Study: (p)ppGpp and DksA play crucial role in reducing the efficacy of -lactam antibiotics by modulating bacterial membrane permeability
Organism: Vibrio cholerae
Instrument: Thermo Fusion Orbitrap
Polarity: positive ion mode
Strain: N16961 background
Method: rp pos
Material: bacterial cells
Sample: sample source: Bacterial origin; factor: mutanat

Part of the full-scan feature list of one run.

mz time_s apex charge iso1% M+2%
313.1986 730 8.3e3 - - -
241.2048 730 6.7e3 - - -
217.1070 730 6.4e3 - - -
173.0785 730 5.9e3 - - -
457.2715 730 4.6e3 - - -
313.2140 732 2.1e4 1 22 -
129.0303 732 2.1e4 - - -
325.1777 732 8.3e3 - - -
255.1358 732 5.5e3 - - -
82.9450 732 4.4e3 - - -
123.0034 733 2.0e4 - - -
107.9669 733 1.7e4 - - -
269.2114 733 1.2e4 - - -
219.0276 733 9.4e3 - - -
123.9408 733 5.1e3 - - -
118.0945 733 4.7e3 - - -
149.0961 733 3.4e3 - - -
167.1067 735 1.1e4 - - -
277.2138 735 5.5e3 - - -
207.1591 735 5.5e3 - - -
136.0757 735 4.3e3 - - -
181.0496 735 3.8e3 - - -
219.8643 735 3.4e3 - - -
113.0190 737 1.3e4 - - -
577.9667 737 8.8e3 - - -
352.2823 737 4.3e3 - - -
119.0704 737 3.7e3 - - -
181.0287 739 2.7e4 - - -
205.0119 739 1.4e4 - - -
192.0084 739 7.5e3 - - -
377.2630 739 5.8e3 - - -
128.1071 739 4.9e3 - - -
154.9557 739 4.5e3 - - -
187.0013 739 4.2e3 - - -
187.0965 739 3.4e3 - - -
196.0029 741 8.3e3 - - -
253.2162 741 7.1e3 - - -
171.1016 741 6.8e3 - - -
229.1799 741 5.3e3 - - -
251.2006 741 3.7e3 - - -
285.2425 742 1.1e4 - - -
175.9884 742 5.9e3 - - -
242.2196 742 3.6e3 - - -
149.9974 744 1.3e4 - - -
81.0530 744 6.0e3 - - -
163.1118 744 3.0e3 - - -
159.9823 746 1.1e4 - - -
267.2320 746 4.9e3 - - -
205.1224 746 4.2e3 - - -
303.2017 746 4.1e3 - - -
428.3818 746 3.8e3 - - -
293.2880 746 3.7e3 - - -
131.0016 746 3.3e3 - - -
233.0769 746 3.1e3 - - -
213.0006 748 9.1e3 - - -
193.1199 748 8.9e3 - - -
164.9780 748 6.2e3 - - -
139.0503 748 4.6e3 - - -
273.2061 748 4.0e3 - - -
241.2048 749 7.0e3 - - -
479.1434 749 5.9e3 - - -
117.1023 749 4.4e3 - - -
173.0809 749 4.4e3 - - -
151.0750 749 4.3e3 - - -
173.9848 749 4.0e3 - - -
193.1222 749 2.9e3 - - -
469.0992 751 5.9e3 - - -
116.0166 751 5.8e3 - - -
234.9462 751 5.7e3 - - -
235.1905 751 4.0e3 - - -
268.9217 751 3.8e3 - - -
223.0966 753 4.6e3 - - -
199.0213 753 3.9e3 - - -
148.9758 755 2.5e4 - - -
107.0285 755 8.3e3 - - -
104.0707 755 4.1e3 - - -
139.0546 756 9.4e3 - - -
305.1905 756 7.2e3 - - -
171.1014 756 6.9e3 - - -
295.0094 756 3.7e3 - - -
207.1358 756 3.7e3 - - -
129.0535 756 3.0e3 - - -
251.2370 756 2.9e3 - - -
167.1066 758 1.3e4 - - -
241.2048 758 7.3e3 - - -
225.1851 758 5.9e3 - - -
520.1394 758 5.9e3 - - -
203.1642 758 4.7e3 - - -
158.0029 758 3.9e3 - - -
133.9595 758 3.8e3 - - -
231.1591 758 3.1e3 - - -
150.0059 760 1.2e4 - - -
217.0319 760 1.1e4 - - -
183.1015 760 8.5e3 - - -
253.2163 760 7.4e3 - - -
227.1643 760 4.5e3 - - -
173.9615 760 4.5e3 - - -
345.2220 760 3.3e3 - - -
154.9558 760 3.3e3 - - -
199.9845 762 4.3e3 - - -
203.1279 762 4.0e3 - - -
168.0080 764 9.5e3 - - -
122.0894 764 5.5e3 - - -
594.1582 764 5.0e3 - - -
194.1468 764 4.2e3 - - -
171.1016 765 6.1e3 - - -
195.1226 765 4.4e3 - - -
197.1169 765 4.0e3 - - -
241.2048 767 6.3e3 - - -
274.9388 767 4.5e3 - - -
257.2112 767 4.3e3 - - -
265.2163 767 4.0e3 - - -
195.1015 767 3.8e3 - - -
135.0233 769 2.4e4 - - -
128.1071 769 4.8e3 - - -
387.0966 769 3.4e3 - - -
185.0057 771 1.1e4 - - -
143.0816 771 6.2e3 - - -
175.0359 771 4.6e3 - - -
151.9746 771 4.5e3 - - -
252.1887 771 4.5e3 - - -
160.0969 771 4.3e3 - - -
305.2517 771 4.3e3 - - -
428.3818 772 4.8e3 - - -
203.1067 772 4.8e3 - - -
172.1413 772 4.5e3 - - -
151.0065 772 4.3e3 - - -
273.2061 772 4.0e3 - - -
231.0112 774 5.1e3 - - -
316.1333 774 5.1e3 - - -
168.0165 774 4.8e3 - - -
129.0546 774 4.7e3 - - -
195.0994 774 4.2e3 - - -
217.1588 774 4.0e3 - - -
280.0968 774 3.9e3 - - -
320.2875 774 3.1e3 - - -
281.2476 776 5.3e3 - - -
206.9513 776 4.3e3 - - -
392.2878 776 4.0e3 - - -
242.2196 776 3.5e3 - - -
239.0761 776 3.4e3 - - -
115.0871 776 3.2e3 - - -
83.0217 776 3.2e3 - - -
263.2494 776 3.0e3 - - -
352.9160 778 3.9e3 - - -
131.9505 778 3.8e3 - - -
374.1029 779 6.1e3 - - -
247.1121 779 5.7e3 - - -
262.9830 779 5.7e3 - - -
126.0423 779 5.3e3 - - -
134.0381 779 4.3e3 - - -
393.2975 781 3.6e3 - - -
359.3157 781 3.3e3 - - -
102.0093 781 3.2e3 - - -
251.2371 783 3.4e3 - - -
278.2327 783 2.6e3 - - -
357.0668 785 5.9e3 - - -
95.0605 785 5.2e3 - - -
207.2108 785 4.0e3 - - -
225.1480 785 3.2e3 - - -
137.0596 787 4.0e3 - - -
313.1986 787 3.6e3 - - -
222.1125 787 3.5e3 - - -
215.2007 787 3.2e3 - - -
239.0950 788 4.9e3 - - -
129.0541 788 4.6e3 - - -
115.0867 788 3.2e3 - - -
159.1129 790 3.6e3 - - -
352.2824 790 3.5e3 - - -
253.1801 790 3.5e3 - - -
167.0694 790 2.8e3 - - -
117.0547 792 4.1e3 - - -
191.1431 792 2.5e3 - - -
151.0754 794 7.7e3 - - -
449.1218 794 4.8e3 - - -
165.0910 795 2.3e4 - - -
115.0390 795 4.9e3 - - -
178.9638 795 4.3e3 - - -
104.0343 795 4.3e3 - - -
165.1638 797 4.8e3 - - -
118.0945 797 3.9e3 - - -
104.0707 799 4.1e3 - - -
129.0660 799 3.7e3 - - -
131.9614 799 3.0e3 - - -
117.1023 799 2.8e3 - - -
96.0890 801 3.6e3 - - -
267.2320 801 3.3e3 - - -
387.0963 801 3.2e3 - - -
129.0546 803 5.3e3 - - -
175.1116 803 4.5e3 - - -
431.0860 803 4.2e3 - - -
274.9387 803 3.5e3 - - -
174.0761 803 3.2e3 - - -
392.2879 803 2.9e3 - - -
430.0887 805 6.6e3 - - -
88.0394 805 4.3e3 - - -
112.0758 806 4.6e3 - - -
206.0668 806 3.6e3 - - -
141.0911 808 1.3e4 - - -
217.1589 808 3.9e3 - - -
181.0836 808 2.8e3 - - -
176.9845 810 5.1e3 - - -
115.0388 810 4.7e3 - - -
177.1274 810 4.3e3 - - -
152.9692 810 4.1e3 - - -
173.9849 812 3.0e3 - - -
145.0860 813 5.3e3 - - -
247.1122 813 3.5e3 - - -
195.1007 813 2.8e3 - - -
243.2319 815 4.4e3 - - -
173.0801 815 3.9e3 - - -
175.1482 815 3.4e3 - - -
124.1203 815 2.9e3 - - -
129.0544 817 5.3e3 - - -
428.3818 817 3.8e3 - - -
115.0387 819 4.9e3 - - -
159.9823 819 4.4e3 - - -
187.0081 819 4.0e3 - - -
158.0813 820 4.7e3 - - -
146.9741 820 3.9e3 - - -
215.2006 822 3.8e3 - - -
306.2429 824 5.5e3 - - -
267.2320 824 3.5e3 - - -
431.0858 828 4.6e3 - - -
165.0910 829 2.8e4 - - -
